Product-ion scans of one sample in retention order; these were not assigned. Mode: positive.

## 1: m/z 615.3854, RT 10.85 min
strong (>30%): 547.3980 548.3972
medium (5-30%): 243.1582 265.1339 293.2082 409.3310 419.2769 437.3649 459.3456 531.4011 549.3978 613.3301

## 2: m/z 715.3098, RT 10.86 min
strong (>30%): 547.3969 548.4042
medium (5-30%): 243.1586 437.3685 497.2784 549.3990 713.4955
weak (<5%): 195.0855 335.2197 409.3237 410.3334 431.3171 459.3560 498.2820

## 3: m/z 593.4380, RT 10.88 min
strong (>30%): 439.3812 593.4403
medium (5-30%): 155.0697 155.1409 271.1913 327.2592 337.1951 355.2831 365.2321 440.3809 461.3607 462.3658 591.3946 591.4244

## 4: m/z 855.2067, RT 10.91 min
strong (>30%): 855.2066
medium (5-30%): 355.0671 356.0739
weak (<5%): 267.0016 299.0603 300.0622 357.0646 359.0249 360.0266 371.1032 372.0982 373.0951 431.0852 797.6727

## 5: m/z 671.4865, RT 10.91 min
strong (>30%): 671.4876
medium (5-30%): 184.0735 265.1796 319.2224 353.2669 391.2480 445.2871 533.4179 534.4194 583.4331 585.4488 669.4711
weak (<5%): 317.2055 547.3954

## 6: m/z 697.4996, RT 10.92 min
strong (>30%): 697.5012
medium (5-30%): 293.2112 533.4103 534.4161 547.3987 573.4186 609.4506 694.5315 695.4938

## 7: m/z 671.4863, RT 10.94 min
strong (>30%): 671.4858
medium (5-30%): 184.0715 317.2082 319.2227 355.2809 533.4209 583.4384
weak (<5%): 353.2626 445.3051 557.4147 585.4512 600.4312 669.4654

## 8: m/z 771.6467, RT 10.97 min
strong (>30%): 771.6441
medium (5-30%): 467.4081 599.4310 600.4337 601.4338
weak (<5%): 516.4080

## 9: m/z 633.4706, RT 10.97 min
strong (>30%): 631.4912 633.4694
medium (5-30%): 279.1931 293.2060 319.2267 391.2455 545.4220 573.4152 585.5316
weak (<5%): 299.2236 321.2382 630.5667

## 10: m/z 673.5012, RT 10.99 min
strong (>30%): 671.4860 673.4997
medium (5-30%): 317.2086 319.2232 355.2869 443.2776 583.4384 585.4473
weak (<5%): 184.0731 318.2130 356.2902 445.2942 535.3997 584.4354

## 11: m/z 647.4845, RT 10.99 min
strong (>30%): 645.4715 647.4853
medium (5-30%): 291.1918 321.2394 327.2521 355.2859 417.2589 475.3365 503.3682 531.4021 533.4135 557.4192
weak (<5%): 263.1580 323.2590

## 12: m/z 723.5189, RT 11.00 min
strong (>30%): 720.5524 723.5187
medium (5-30%): 264.2675 319.2247 320.2281 321.2357 337.2373 405.2923 445.2979 447.3044 635.4584 721.5568
weak (<5%): 446.3002 719.5327

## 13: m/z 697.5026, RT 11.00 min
strong (>30%): 697.5012
medium (5-30%): 291.1937 317.2105 609.4515 611.4587
weak (<5%): 107.0858 293.2094 294.2120 319.2239 381.2999 405.3019 610.4440 694.5363 695.4918

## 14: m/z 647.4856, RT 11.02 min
strong (>30%): 647.4860
medium (5-30%): 321.2391 327.2520 475.3392 531.4003 645.4698
weak (<5%): 263.1602 291.1913 293.2066 322.2410 355.2845 509.4195 532.4037 533.4141

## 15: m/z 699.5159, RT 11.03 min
strong (>30%): 697.5019 699.5162
medium (5-30%): 291.1958 317.2082 535.3945 609.4412
weak (<5%): 293.2065 381.2999 417.2534 443.2740 610.4509 611.4657 612.4744 696.5049

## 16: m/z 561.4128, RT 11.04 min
strong (>30%): 561.4128
medium (5-30%): 257.1749 271.1879 279.1546 437.3605 451.3762 559.4339 559.5167
weak (<5%): 127.1114 293.1689 369.2963 395.3114 459.3426 473.3561

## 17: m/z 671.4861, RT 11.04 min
strong (>30%): 671.4851
medium (5-30%): 317.2087 443.2739 583.4357 629.3726 630.3708
weak (<5%): 184.0673 289.1782 318.2139 355.2886 415.2374 444.2791 584.4388 611.4667

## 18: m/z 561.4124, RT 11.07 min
strong (>30%): 559.5143 561.4113
medium (5-30%): 257.1759 279.1569 282.2769 293.1737 409.3119 451.3784 473.3591 559.4277
weak (<5%): 310.3145

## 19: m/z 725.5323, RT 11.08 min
strong (>30%): 723.5158 725.5308
medium (5-30%): 101.0713 317.2094 319.2206 407.3179 443.2763 445.2950 561.4091 635.4648 636.4784 685.4431
weak (<5%): 95.0851 637.4800

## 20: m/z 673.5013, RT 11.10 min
strong (>30%): 671.4843 673.5024
medium (5-30%): 263.1598 289.1791 583.4359
weak (<5%): 184.0762 293.2071 317.2056 319.2239 321.2359 381.2984 415.2448 447.3082 584.4360

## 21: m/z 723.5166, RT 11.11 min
strong (>30%): 723.5165
medium (5-30%): 101.0717 317.2079 319.2244 407.3186 443.2809 635.4648 720.5502 721.5052 721.5547
weak (<5%): 444.2780 637.4672 685.4354 719.5430

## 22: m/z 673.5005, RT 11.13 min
strong (>30%): 673.5015
medium (5-30%): 319.2222 321.2395 585.4512 671.4846
weak (<5%): 184.0740 289.1750 293.2089 353.2643 355.2812 447.3083 473.3251 529.3868 583.4344

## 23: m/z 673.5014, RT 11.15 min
strong (>30%): 673.5015
medium (5-30%): 293.2076 319.2208 585.4495 671.4854
weak (<5%): 265.1786 320.2250 321.2392 355.2849 419.2804 473.3236 549.4113 557.4194 586.4460

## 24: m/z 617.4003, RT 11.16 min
strong (>30%): 549.4131 550.4147
medium (5-30%): 327.2520 393.9698 411.3455 433.3283 477.9869 540.0040 551.4203 558.0165
weak (<5%): 321.2022 349.2394 355.2846 415.9707

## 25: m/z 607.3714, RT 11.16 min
strong (>30%): 549.4142 550.4147
medium (5-30%): 80.9483 82.9447 411.3498 605.4286

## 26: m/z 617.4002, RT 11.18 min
strong (>30%): 549.4130
medium (5-30%): 411.3511 433.3278 439.3771 475.9924 477.9853 540.0076 550.4153 551.4178
weak (<5%): 355.2833 383.3140 413.9832 455.9855 558.0112

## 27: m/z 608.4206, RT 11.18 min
strong (>30%): 549.4134 608.4205
medium (5-30%): 80.9488 299.2201 433.3301 550.4182 605.4255
weak (<5%): 310.3129

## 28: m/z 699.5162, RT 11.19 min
strong (>30%): 699.5161
medium (5-30%): 293.2054 419.2775 549.4130 611.4626 697.5064
weak (<5%): 173.0781 289.1806 317.2130 319.2222 421.2851 550.4169 645.3670 646.3661

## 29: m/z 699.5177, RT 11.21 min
strong (>30%): 699.5195
medium (5-30%): 173.0782 293.2094 549.4113 550.4181 611.4683 645.3646 697.4979
weak (<5%): 317.2090 319.2246 407.3102 419.2719 612.4670 646.3774

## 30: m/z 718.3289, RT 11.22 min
strong (>30%): 549.4110 550.4134
medium (5-30%): 299.2211 321.2014 355.2853 439.3762 461.3604 551.4200 715.5162
weak (<5%): 195.0863 335.2232 377.2674 550.4753

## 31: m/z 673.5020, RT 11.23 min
strong (>30%): 673.5010
medium (5-30%): 265.1772 319.2258 585.4491
weak (<5%): 184.0732 320.2272 321.2390 355.2838 391.2503 445.2964 447.3077 557.4189 586.4540 587.4628

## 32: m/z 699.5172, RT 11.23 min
strong (>30%): 645.3657 699.5157
medium (5-30%): 293.2063 317.2090 319.2218 419.2757 549.4158 550.4187 611.4570 646.3737 697.4958
weak (<5%): 311.2964 381.2986 612.4699

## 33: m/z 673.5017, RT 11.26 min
strong (>30%): 673.5011
medium (5-30%): 319.2240 355.2849 445.2922 585.4484
weak (<5%): 184.0726 265.1774 320.2267 321.2376 356.2881 377.2675 446.3001 586.4531 587.4619

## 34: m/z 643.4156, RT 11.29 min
strong (>30%): 575.4293 576.4318
medium (5-30%): 271.1891 293.1738 293.2102 355.2797 419.2807 465.3913 466.3994 487.3736 559.4351 577.4385
weak (<5%): 265.1744 381.3060

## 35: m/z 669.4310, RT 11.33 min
strong (>30%): 319.2248 601.4449 602.4500
medium (5-30%): 291.1942 299.2214 355.2852 383.3145 407.3074 445.2921 491.4065 535.4306 585.4536 586.4505 603.4542

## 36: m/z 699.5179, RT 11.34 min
strong (>30%): 699.5175
medium (5-30%): 291.1923 293.2075 319.2232 611.4628
weak (<5%): 317.2027 381.3033 409.3338 417.2626 418.2604 419.2718 535.4324 612.4654 697.5067

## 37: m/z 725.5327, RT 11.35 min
strong (>30%): 725.5327
medium (5-30%): 319.2248 321.2379 445.2920 637.4798 723.5229
weak (<5%): 173.9869 407.3184 447.3076 638.4814 639.4954 685.4337 686.4401 722.5511

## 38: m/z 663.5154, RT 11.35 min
strong (>30%): 661.5017 663.5170
medium (5-30%): 293.2080 369.2989 419.2769 573.4495 575.4594 660.5264
weak (<5%): 279.1943 294.2105 321.2412 535.4395 551.4714 574.4519

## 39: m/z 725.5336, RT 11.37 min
strong (>30%): 725.5344
medium (5-30%): 319.2249 321.2384 445.2942 637.4805
weak (<5%): 173.9862 317.2065 407.3162 447.3075 561.4465 638.4803 639.4928 685.4338 723.5154

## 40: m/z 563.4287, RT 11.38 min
strong (>30%): 561.4496 563.4304
medium (5-30%): 99.0791 299.2177 369.2990 419.3102 425.3617 453.3965 560.5186
weak (<5%): 313.2340 341.2653 349.2318 411.3437 447.3449

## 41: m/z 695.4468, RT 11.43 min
strong (>30%): 317.2084 383.3153 443.2778 611.4641 627.4612 628.4655
medium (5-30%): 291.1911 405.3018 417.2623 444.2751 563.4296 589.4916 629.4756 692.5348

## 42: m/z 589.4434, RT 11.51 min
strong (>30%): 587.5494 589.4424
medium (5-30%): 141.1264 155.1410 285.2064 299.2238 307.1866 431.3138 451.3795 479.4088 480.4177 501.3889 587.4632
weak (<5%): 395.3102

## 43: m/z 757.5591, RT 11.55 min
strong (>30%): 757.5579
medium (5-30%): 101.0721 375.2511 501.3211 589.4368 590.4442 669.5001 754.5665 755.5572
weak (<5%): 670.5087

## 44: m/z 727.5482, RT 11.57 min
strong (>30%): 725.5330 727.5468
medium (5-30%): 317.2082 319.2220 443.2772 445.2905
weak (<5%): 291.1939 293.2063 321.2375 409.3376 612.4496 637.4858 639.4904 685.4376

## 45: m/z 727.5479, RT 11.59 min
strong (>30%): 727.5477
medium (5-30%): 293.2083 317.2087 321.2406 447.3093 725.5330
weak (<5%): 409.3252 435.3423 577.4469 611.4625 612.4713 639.5012 685.4355 686.4454

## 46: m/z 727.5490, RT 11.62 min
strong (>30%): 727.5498
medium (5-30%): 321.2423 577.4445 639.4959 725.5353
weak (<5%): 173.0757 293.2099 407.3230 447.3079 448.3170 471.3156 578.4447 611.4662 685.4385

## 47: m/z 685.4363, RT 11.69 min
strong (>30%): 685.4356

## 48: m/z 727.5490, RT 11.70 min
strong (>30%): 685.4357 686.4390 727.5488
medium (5-30%): 319.2245 687.4431
weak (<5%): 445.2926 577.4444 639.4929

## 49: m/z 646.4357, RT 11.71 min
strong (>30%): 577.4442 578.4485
medium (5-30%): 271.1912 299.2225 355.2816 467.4111 489.3883 579.4468
weak (<5%): 327.2529 411.3419 439.3875

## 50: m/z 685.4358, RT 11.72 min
strong (>30%): 685.4360

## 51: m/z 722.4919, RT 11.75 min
strong (>30%): 685.4357
medium (5-30%): 495.2646 496.2702 551.3286 552.3322 607.3907 608.3948 663.4548 664.4598 686.4408
weak (<5%): 439.2048

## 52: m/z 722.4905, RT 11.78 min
strong (>30%): 685.4367
medium (5-30%): 319.2222 409.3312 445.2885 495.2627 551.3347 607.3906 608.3864 639.5020 663.4476 686.4368 719.5421
weak (<5%): 496.2752 664.4645

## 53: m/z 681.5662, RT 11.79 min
strong (>30%): 678.5345
medium (5-30%): 109.1010 295.2237 381.3028 383.3144 384.3113 409.3370 575.5017 591.5030 679.5422

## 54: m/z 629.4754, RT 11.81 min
strong (>30%): 629.4756
medium (5-30%): 327.2512 563.4670
weak (<5%): 349.2301 429.2968 437.3624 513.3916 519.4421 520.4388 541.4219 564.4624 627.4679

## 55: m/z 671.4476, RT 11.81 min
strong (>30%): 603.4614 604.4612
medium (5-30%): 293.2060 299.2221 383.3139 493.4243 515.4088 587.4669 605.4628
weak (<5%): 283.2635 294.2113 321.2085 419.2765 521.4562

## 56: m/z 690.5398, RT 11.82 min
strong (>30%): 690.5378
medium (5-30%): 95.0863 293.2083 307.2247 321.2391 323.2556 369.3024 447.3101 601.4845 602.4890 603.4925 629.4688 687.4510 688.4543

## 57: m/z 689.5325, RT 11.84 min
strong (>30%): 689.5320
medium (5-30%): 321.2388 601.4834 602.4846 686.4394 687.4442
weak (<5%): 293.2089 307.2263 369.2979 433.2905 447.3041 461.3244 629.4717 687.5161

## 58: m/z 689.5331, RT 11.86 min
strong (>30%): 689.5335
medium (5-30%): 321.2405 601.4827 629.4771 686.4370
weak (<5%): 279.1915 293.2090 322.2394 369.2974 447.3080 602.4849 603.4834 687.4465 687.5102

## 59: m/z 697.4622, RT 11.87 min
strong (>30%): 293.2074 319.2256 613.4815 629.4739 630.4793
medium (5-30%): 291.1921 409.3292 411.3458 417.2599 419.2750 445.2954 541.4229 563.4700 614.4775

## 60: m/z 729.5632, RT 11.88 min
strong (>30%): 727.5484 729.5637
medium (5-30%): 317.2095 319.2244 321.2397 445.2928 447.3050 639.4932 685.4379
weak (<5%): 409.3297 471.3071 611.4700 641.5100 686.4376

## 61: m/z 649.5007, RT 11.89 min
strong (>30%): 649.5016
medium (5-30%): 155.0688 299.2231 355.2821 421.2938 495.4429 517.4254 518.4283 647.4843
weak (<5%): 183.1746 327.2520 393.2606 449.3266 496.4429

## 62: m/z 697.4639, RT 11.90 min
strong (>30%): 629.4773 630.4803
medium (5-30%): 263.1575 291.1927 293.2072 319.2227 409.3334 419.2762 519.4412 563.4627 613.4775 614.4617 631.4772 694.5590

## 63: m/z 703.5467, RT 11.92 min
strong (>30%): 701.5315 703.5468
medium (5-30%): 291.1944 293.2065
weak (<5%): 319.2236 321.2392 383.3202 411.3475 419.2758 433.3336 445.2878 447.3029 613.4751 615.4870

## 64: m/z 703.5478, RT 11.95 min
strong (>30%): 701.5347 703.5475
medium (5-30%): 293.2120 321.2393
weak (<5%): 263.1599 291.1908 319.2227 405.2961 409.3320 411.3515 419.2805 503.3702 531.4072 613.4849

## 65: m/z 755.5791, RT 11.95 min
strong (>30%): 753.5651 755.5797
medium (5-30%): 173.9883 216.0003 317.2097 471.3145 473.3254 589.4815 637.4816
weak (<5%): 217.1021 318.2125 459.3444 472.3064 591.4608

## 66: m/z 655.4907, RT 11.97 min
strong (>30%): 589.4810 655.4899
medium (5-30%): 355.2827 377.2671 545.4585 567.4376 590.4807
weak (<5%): 356.2875 405.3014 406.3016 427.2816 546.4547 568.4407 591.4695

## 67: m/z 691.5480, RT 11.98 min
strong (>30%): 689.5325 691.5482
medium (5-30%): 321.2388 369.2955 601.4750
weak (<5%): 411.3438 559.5117 603.4981

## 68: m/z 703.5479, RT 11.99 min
strong (>30%): 701.5316 703.5481
medium (5-30%): 321.2401 475.3395
weak (<5%): 293.2102 319.2235 322.2422 383.3152 411.3494 447.3034 476.3412 503.3700 531.4081 587.4650

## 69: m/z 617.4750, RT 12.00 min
strong (>30%): 615.5767 617.4763
medium (5-30%): 313.2333 477.9871 479.4152 540.0005 615.4413 615.4960
weak (<5%): 349.2339 415.9698 480.4066 501.3842

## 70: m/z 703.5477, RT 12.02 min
strong (>30%): 703.5486
medium (5-30%): 293.2076 321.2401 587.4676 701.5315
weak (<5%): 322.2457 383.3148 411.3449 447.3095 475.3403 476.3468 565.4814 588.4720 589.4771

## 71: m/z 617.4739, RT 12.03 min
strong (>30%): 615.4947 615.5792 617.4775
medium (5-30%): 313.2389 335.2186 493.4229 540.0063
weak (<5%): 135.1202 327.2449 477.9914

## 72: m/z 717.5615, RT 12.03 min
strong (>30%): 649.5031 715.5492 717.5651
medium (5-30%): 319.2204 445.2935 591.4582 650.5076 651.5011
weak (<5%): 309.2005 321.2387 473.3289 523.4709 627.4926 629.5090

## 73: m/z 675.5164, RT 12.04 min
strong (>30%): 675.5171
medium (5-30%): 265.1738 293.2060 393.2607 549.4888 571.4698 673.5025
weak (<5%): 80.9498 327.2594 381.3020 550.4922 572.4753 615.4938

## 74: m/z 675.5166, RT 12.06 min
strong (>30%): 675.5183
medium (5-30%): 263.1603 327.2520 393.2575 549.4861 571.4730 673.4930
weak (<5%): 184.0742 265.1761 293.2064 447.3109 550.4895 591.4622 604.4971

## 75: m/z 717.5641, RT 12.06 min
strong (>30%): 715.5489 717.5651
medium (5-30%): 319.2242 321.2384 445.2899 628.4973 629.5087 649.5008
weak (<5%): 293.2067 591.4651

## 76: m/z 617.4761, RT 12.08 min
strong (>30%): 617.4749
medium (5-30%): 313.2391 507.4417 540.0046 615.4902 615.5803
weak (<5%): 327.2531 335.2175 369.3029 393.9690 409.3271 508.4386 529.4185 558.0154

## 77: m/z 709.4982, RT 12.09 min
strong (>30%): 706.5662 707.5671
medium (5-30%): 641.5128 642.5143 705.5541
weak (<5%): 295.2223 383.3127 384.3227 405.2969 409.3353 449.3163 450.3274 618.5117 643.4884

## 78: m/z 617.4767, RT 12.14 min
strong (>30%): 615.5781 617.4764
medium (5-30%): 313.2376 477.9854 507.4413 521.4524 529.4283 540.0064 614.5500 615.4957
weak (<5%): 558.0204

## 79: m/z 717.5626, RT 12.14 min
strong (>30%): 715.5454 717.5626
weak (<5%): 321.2393 335.2587 336.2557 398.3362 578.4800 629.5043

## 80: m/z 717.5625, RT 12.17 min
strong (>30%): 715.5491 717.5623
medium (5-30%): 335.2490 461.3236 629.5107
weak (<5%): 578.4921

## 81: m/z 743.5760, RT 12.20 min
strong (>30%): 605.4741 743.5743
medium (5-30%): 335.2542 606.4822 655.5229 675.5089 741.5645
weak (<5%): 681.4954

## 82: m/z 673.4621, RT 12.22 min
strong (>30%): 605.4739 606.4778
medium (5-30%): 383.3150 411.3516 433.3265 603.4950 607.4828 670.5187
weak (<5%): 327.2522 355.2870 405.2928 439.3780 440.3716 489.3891

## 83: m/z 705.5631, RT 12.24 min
strong (>30%): 703.5473 705.5620
medium (5-30%): 321.2387 447.3099 615.4954
weak (<5%): 293.2065 322.2429 323.2553 383.3169 449.3231 616.5012 617.5079

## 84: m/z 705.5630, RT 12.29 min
strong (>30%): 703.5470 705.5627
medium (5-30%): 321.2400 383.3126 617.5109
weak (<5%): 293.2091 323.2569 384.3210 409.3281 411.3487 447.3046 449.3214 615.4934 618.5170

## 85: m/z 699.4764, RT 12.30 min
strong (>30%): 631.4908 632.4988
medium (5-30%): 293.2082 321.2324 327.2523 409.3324 447.3066 615.4886 633.5034 634.5071

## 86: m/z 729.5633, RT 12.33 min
strong (>30%): 729.5631
medium (5-30%): 319.2243 321.2392 409.3318
weak (<5%): 320.2248 322.2445 323.2559 411.3457 445.2896 447.3075 449.3224 641.5023 642.5197 643.5308

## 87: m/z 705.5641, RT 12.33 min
strong (>30%): 703.5507 705.5618
medium (5-30%): 293.2075
weak (<5%): 321.2406 323.2590 383.3138 409.3357 411.3459 427.3383 447.3056 449.3205 615.4974 617.5097 618.5135

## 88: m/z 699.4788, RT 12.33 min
strong (>30%): 631.4897 632.4913
medium (5-30%): 293.2062 327.2576 615.5019 633.4958
weak (<5%): 321.2422 349.2328 437.3581 447.3030 493.4211 494.4341 515.4083

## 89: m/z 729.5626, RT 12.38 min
strong (>30%): 729.5640
medium (5-30%): 319.2225 321.2395 445.2932 447.3076 641.5111
weak (<5%): 293.2097 320.2255 411.3456 446.2972 448.3127 475.3415 614.4826 643.5222

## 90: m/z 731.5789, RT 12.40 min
strong (>30%): 729.5644 731.5787
medium (5-30%): 319.2227 321.2425 411.3566
weak (<5%): 95.0839 293.2044 295.2235 320.2284 437.3624 445.2948 449.3176 641.5066 643.5302

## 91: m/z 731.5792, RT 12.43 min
strong (>30%): 729.5651 731.5793
medium (5-30%): 319.2226 321.2404 411.3463 615.4898 641.5092
weak (<5%): 412.3532 447.3060 448.3055 643.5338 728.5470

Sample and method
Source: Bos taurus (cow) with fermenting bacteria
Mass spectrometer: maXis
Sample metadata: brand: Horizon; extract: ethanol-water (9:1); material: organic milk; method: C18 reverse phase, positive ESI, maXis Impact
Dataset: Sytem wide MS class 2018 Food group 4 milk yogurt
Accession: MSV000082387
